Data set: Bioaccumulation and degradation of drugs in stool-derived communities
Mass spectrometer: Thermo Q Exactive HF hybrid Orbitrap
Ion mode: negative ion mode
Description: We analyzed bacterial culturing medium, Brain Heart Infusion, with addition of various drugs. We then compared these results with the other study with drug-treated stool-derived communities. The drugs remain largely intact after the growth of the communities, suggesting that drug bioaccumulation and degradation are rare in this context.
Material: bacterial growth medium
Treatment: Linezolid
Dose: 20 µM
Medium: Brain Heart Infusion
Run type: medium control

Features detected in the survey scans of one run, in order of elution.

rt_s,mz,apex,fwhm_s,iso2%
25,291.008,2.5e5,4,-
25,305.023,2.5e5,5,-
25,262.145,2.4e5,2,-
25,271.021,2.3e5,5,-
25,171.007,2.2e5,2,-
25,319.039,2.1e5,4,-
25,517.247,2.0e5,3,-
25,206.082,2.0e5,5,-
25,287.033,1.9e5,5,-
25,227.129,1.9e5,2,-
25,347.034,1.6e5,3,-
25,319.003,1.5e5,6,-
25,152.996,1.5e5,3,-
25,150.055,1.5e6,2,-
25,229.098,1.5e6,3,-
25,144.991,1.3e6,2,-
25,164.035,1.3e6,2,-
25,149.024,1.1e6,2,-
25,186.040,1.1e6,2,-
25,95.535,1.1e6,2,-
25,459.280,1.0e6,2,-
25,176.998,8.8e5,2,-
25,95.537,8.3e5,2,-
25,223.020,7.9e5,2,-
25,135.970,7.8e5,2,-
25,226.018,7.3e5,2,-
25,153.022,7.3e5,2,-
25,277.184,7.2e5,2,-
25,153.019,7.1e5,3,-
25,215.038,7.0e5,2,-
25,181.050,6.9e5,2,-
25,159.007,6.7e5,2,-
25,209.004,6.5e5,2,-
25,172.991,6.3e5,2,-
25,173.093,6.1e5,2,-
25,191.013,5.8e5,2,-
25,299.161,5.4e5,2,-
25,128.996,5.3e5,2,-
25,214.108,5.3e5,2,-
25,354.240,5.1e5,2,-
25,155.874,4.7e5,2,-
25,249.985,4.2e5,2,-
25,205.029,4.0e5,2,-
25,92.995,3.7e5,3,-
25,109.029,3.5e5,2,-
25,226.995,3.2e5,4,-
25,214.145,3.1e5,2,-
25,132.029,3.1e5,7,-
25,188.071,2.9e5,2,-
25,383.014,2.7e5,2,-
25,251.015,2.6e5,2,-
25,230.013,2.6e5,2,-
25,299.016,2.5e5,2,-
25,96.959,2.5e5,7,-
25,253.030,2.5e5,3,-
25,301.012,2.5e5,3,-
25,157.871,2.5e5,2,-
25,331.022,2.4e5,3,-
25,239.015,2.4e5,3,-
25,221.024,2.4e5,2,-
25,95.786,2.3e5,2,-
25,315.028,2.2e5,5,-
25,341.208,2.2e5,2,-
25,207.008,2.1e5,3,-
25,141.016,2.1e5,2,-
25,283.021,2.1e5,3,-
25,311.169,2.0e5,4,-
25,175.002,2.0e5,3,-
25,281.025,1.9e5,3,-
25,269.140,1.9e5,1,-
25,173.022,1.9e5,2,-
25,267.010,1.8e5,2,-
25,319.231,1.8e5,2,-
25,156.976,1.8e5,1,-
25,265.031,1.8e5,2,-
25,351.029,1.8e5,2,-
25,269.006,1.8e5,3,-
25,259.192,1.7e5,2,-
25,219.008,1.7e5,2,-
25,200.998,1.7e5,2,-
25,349.013,1.7e5,4,-
25,317.006,1.7e5,3,-
25,363.029,1.7e5,2,-
25,351.009,1.6e5,6,-
25,236.999,1.6e5,3,-
25,160.040,1.6e5,3,-
25,257.006,1.5e5,5,-
25,387.026,1.5e5,8,-
25,95.788,1.5e5,2,-
25,465.179,1.5e5,3,-
25,268.131,1.4e5,2,-
25,297.037,1.4e5,2,-
25,313.032,1.4e5,6,-
25,365.025,1.3e5,11,-
25,135.006,1.3e5,2,-
25,211.134,1.3e5,2,-
26,235.926,1.1e6,2,-
26,79.956,9.2e5,2,-
26,217.017,8.9e5,2,-
26,249.153,8.5e5,2,-
26,174.055,7.7e5,3,-
26,428.186,5.8e5,2,-
26,201.022,5.7e5,2,-
26,291.200,4.8e5,3,-
26,336.859,4.5e5,7,-
26,179.035,4.2e5,3,-
26,239.997,3.9e5,2,-
26,586.297,3.7e5,2,-
26,329.234,3.6e5,3,-
26,266.964,3.3e5,2,-
26,165.019,3.3e5,3,-
26,305.216,3.0e5,3,-
26,192.928,2.6e5,9,-
26,185.845,2.6e5,2,-
26,179.001,2.4e5,2,-
26,188.002,2.4e5,2,-
26,212.002,2.4e5,2,-
26,142.996,2.0e5,3,-
26,252.948,1.9e5,2,-
26,233.930,1.5e5,13,-
26,235.004,1.5e5,3,-
26,263.082,1.4e5,2,-
26,214.050,1.3e5,5,-
26,213.070,8.0e5,4,-
26,175.061,6.5e5,3,-
26,183.848,4.7e5,2,-
26,709.258,3.7e5,3,51
26,299.919,3.2e5,3,-
26,167.046,2.6e5,2,-
26,468.088,2.2e5,2,-
26,189.931,1.7e5,8,-
26,80.964,1.4e5,2,-
26,126.019,1.3e5,6,-
27,530.235,7.5e5,3,-
27,128.948,7.5e5,2,-
27,130.943,6.2e5,3,-
27,432.139,3.7e5,3,-
27,173.926,2.8e5,4,-
27,255.822,2.7e5,3,-
27,199.108,2.5e5,5,-
27,473.185,1.7e5,4,-
27,437.291,1.4e5,2,-
27,160.841,1.2e6,3,-
27,94.994,1.1e6,3,-
27,162.838,1.1e6,3,-
27,187.861,7.8e5,2,-
27,242.013,6.9e5,3,-
27,189.858,4.5e5,2,-
27,129.019,4.2e5,3,-
27,180.899,3.3e5,3,-
27,151.051,2.9e5,3,-
27,229.937,2.6e5,6,-
27,257.819,2.0e5,2,-
28,164.836,3.7e5,3,-
28,225.061,2.6e5,11,-
28,128.959,2.1e5,3,-
28,136.909,1.7e5,3,-
28,276.018,1.6e5,9,-
28,146.965,1.5e5,2,-
28,207.918,1.5e5,2,-
28,231.089,1.2e6,4,-
28,116.928,1.1e6,5,-
28,214.087,8.9e5,2,-
28,222.113,4.8e5,3,-
28,115.003,4.4e5,3,-
28,179.056,4.0e5,15,-
28,421.187,4.0e5,2,-
28,215.032,3.1e5,4,-
28,240.911,3.0e5,3,-
28,198.150,2.7e5,2,-
28,140.985,2.6e5,3,-
28,204.027,1.9e5,2,-
28,210.113,1.6e5,5,-
28,261.078,1.5e5,2,-
28,102.956,1.4e5,3,-
28,248.922,1.4e5,3,-
28,255.129,1.3e6,4,-
28,208.098,1.0e6,2,-
28,184.134,7.2e5,2,-
28,189.040,5.0e5,4,-
28,152.071,2.6e5,2,-
28,256.192,2.5e5,2,-
28,198.059,2.4e5,2,-
28,565.269,2.3e5,2,-
28,194.045,2.0e5,10,-
28,129.038,1.8e5,36,-
28,134.864,1.7e5,10,-
28,274.109,1.4e5,2,-
29,214.108,1.5e6,2,-
29,116.071,1.4e6,8,-
29,173.081,9.5e5,2,-
29,138.055,8.7e5,3,-
29,228.160,7.6e5,2,-
29,172.080,7.1e5,2,-
29,276.124,6.4e5,2,-
29,112.040,3.7e5,2,-
29,194.082,3.4e5,3,-
29,262.108,3.3e5,3,-
29,170.118,2.8e5,2,-
29,171.066,1.8e5,6,-
29,537.237,1.5e6,3,-
29,159.102,1.2e6,3,-
29,268.080,9.0e5,3,-
29,226.108,7.9e5,3,-
29,313.177,7.7e5,3,-
29,260.096,5.1e5,2,-
29,300.018,3.8e5,3,-
29,158.064,2.7e5,2,-
29,256.098,2.2e5,3,-
29,325.966,2.0e5,3,-
29,258.051,2.0e5,3,-
29,285.071,1.7e5,3,-
29,284.054,1.4e5,3,-
30,299.161,1.4e6,3,-
30,214.145,9.5e5,3,-
30,401.193,6.6e5,2,-
30,115.039,5.6e5,3,-
30,182.118,3.4e5,3,-
30,154.050,2.4e5,6,-
30,523.221,2.2e5,2,-
30,500.262,2.0e5,2,-
30,169.050,1.9e5,5,-
30,456.229,1.7e5,2,-
30,157.086,1.5e5,3,-
30,295.015,1.4e5,2,-
30,239.140,1.1e6,4,-
30,190.087,8.8e5,5,-
30,212.093,5.9e5,4,-
30,341.021,5.4e5,3,-
30,283.076,4.4e5,2,-
30,128.107,4.0e5,3,-
30,130.032,3.1e5,4,-
30,387.178,2.9e5,3,-
30,254.065,2.7e5,5,-
30,242.082,2.4e5,3,-
30,423.175,2.4e5,3,-
30,168.102,2.3e5,6,-
30,332.136,2.3e5,3,-
30,380.157,2.0e5,3,-
30,269.060,2.0e5,3,-
30,327.963,1.6e5,3,-
30,353.101,1.6e5,2,-
30,125.060,1.5e5,2,-
30,139.039,1.5e5,3,-
30,232.065,1.5e5,4,-
30,336.068,1.5e5,2,-
30,226.054,1.3e5,3,-
30,346.023,1.3e5,3,-
30,201.090,1.3e5,2,-
30,98.024,1.5e6,2,-
30,162.055,9.2e5,7,-
30,187.080,8.5e5,5,-
30,262.145,7.5e5,3,-
30,401.229,6.9e5,2,-
30,145.086,5.0e5,3,-
30,153.022,4.3e5,2,-
30,314.123,3.0e5,2,-
30,248.093,2.9e5,3,-
30,239.997,2.8e5,2,-
30,268.117,2.1e5,2,-
30,250.120,1.7e5,4,-
30,249.018,1.7e5,6,-
30,347.161,1.7e5,2,-
30,179.001,1.6e5,2,-
30,435.214,1.6e5,2,-
31,172.061,1.1e6,2,-
31,197.045,7.2e5,7,-
31,387.214,4.0e5,2,-
31,181.061,2.2e5,3,-
31,248.129,2.0e5,3,-
31,236.105,1.6e5,4,-
31,341.135,1.3e5,3,-
31,343.049,7.2e5,2,-
31,157.050,5.9e5,3,-
31,230.996,4.0e5,3,-
31,199.058,3.9e5,4,-
31,194.996,3.1e5,3,-
31,435.032,2.7e5,2,-
31,269.187,2.2e5,3,-
31,254.103,2.1e5,11,-
31,256.119,2.0e5,3,-
31,327.005,1.7e5,5,-
31,237.124,1.7e5,9,-
31,201.113,1.5e5,4,-
31,213.994,1.4e5,4,-
32,187.097,1.3e6,2,-
32,128.948,9.5e5,2,-
32,255.172,5.0e5,6,-
32,244.098,4.9e5,4,-
32,259.192,3.6e5,2,-
32,178.051,3.4e5,5,-
32,269.114,3.1e5,6,-
32,391.034,3.1e5,2,-
32,253.002,2.8e5,2,-
32,119.975,2.8e5,2,-
32,267.135,2.3e5,4,-
32,231.160,2.1e5,3,-
32,232.101,2.0e5,4,-
32,388.225,1.8e5,3,-
32,272.114,1.7e5,4,-
32,114.092,1.3e5,6,-
32,153.066,1.4e6,5,-
32,129.018,1.1e6,1,-
32,354.240,9.1e5,3,-
32,225.124,8.4e5,4,-
32,285.146,7.0e5,6,-
32,152.035,5.4e5,2,-
32,224.093,5.2e5,6,-
32,110.024,5.1e5,2,-
32,230.082,4.9e5,7,-
32,214.072,4.8e5,6,-
32,93.034,4.4e5,4,-
32,177.040,3.6e5,5,-
32,512.148,3.6e5,2,-
32,253.120,3.0e5,3,-
32,143.034,2.7e5,4,-
32,292.119,2.4e5,5,-
32,216.088,2.2e5,5,-
32,396.214,1.9e5,4,-
32,302.140,1.6e5,5,-
32,99.925,1.4e5,14,-
32,196.098,1.3e5,6,-
32,203.073,1.3e5,2,-
32,184.097,1.3e5,3,-
33,238.108,1.5e6,5,-
33,271.130,8.5e5,7,31
33,283.130,4.2e5,5,-
33,329.234,2.9e5,3,-
33,271.999,2.9e5,3,-
33,340.224,2.7e5,4,-
33,188.897,2.7e5,3,-
33,297.146,2.7e5,4,-
33,358.167,2.6e5,2,-
33,164.986,2.1e5,6,-
33,157.067,2.1e5,2,-
33,139.006,2.0e5,3,-
33,203.129,1.9e5,3,-
33,182.045,1.8e5,2,-
33,223.109,1.8e5,9,-
33,188.986,1.8e5,5,-
33,202.929,1.8e5,5,-
33,322.177,1.7e5,4,-
33,99.044,1.7e5,2,-
33,352.188,1.6e5,4,-
33,355.091,1.5e5,2,-
33,123.056,1.5e5,3,-
33,290.104,1.4e5,5,-
33,466.160,1.3e5,2,-
33,230.140,1.3e5,4,-
33,124.040,4.4e5,5,-
33,355.128,3.4e5,4,-
33,299.198,2.5e5,2,-
33,256.131,2.2e5,10,-
33,190.894,1.8e5,2,-
33,245.093,1.8e5,2,-
33,242.103,1.7e5,6,-
33,396.251,1.6e5,3,-
33,319.166,1.6e5,7,-
33,274.109,1.5e5,3,-
33,242.013,6.6e5,4,-
33,330.135,6.2e5,2,-
33,71.013,3.6e5,5,-
33,309.146,3.2e5,4,-
33,143.071,2.3e5,5,-
33,329.172,1.8e5,5,-
33,341.112,1.8e5,6,-
33,252.948,1.7e5,3,-
33,315.099,1.7e5,10,-
33,211.108,1.3e5,8,-
34,271.167,9.4e5,6,-
34,95.024,8.5e5,4,-
34,285.182,6.9e5,5,-
34,250.109,5.2e5,4,-
34,421.187,2.5e5,3,-
34,309.125,2.2e5,3,-
34,109.040,1.9e5,5,-
34,167.034,7.4e5,4,-
34,153.030,6.3e5,3,-
34,173.081,5.0e5,5,-
34,249.153,3.8e5,4,-
34,275.140,3.8e5,4,-
34,138.019,2.6e5,8,-
34,143.051,2.0e5,4,-
34,437.291,1.7e5,3,-
34,385.160,1.5e5,6,-
34,249.007,1.5e5,2,-
34,239.104,1.4e5,6,-
35,182.009,6.6e5,5,-
35,216.980,5.3e5,5,-
35,205.073,4.0e5,5,-
35,185.042,3.2e5,4,-
35,257.984,2.3e5,4,-
35,241.156,2.2e5,8,-
35,147.044,1.9e5,6,-
35,321.146,1.7e5,4,-
35,208.061,1.5e5,5,-
35,159.066,4.7e5,4,-
35,174.059,3.9e5,7,-
35,207.051,3.0e5,4,-
35,273.088,2.9e5,6,-
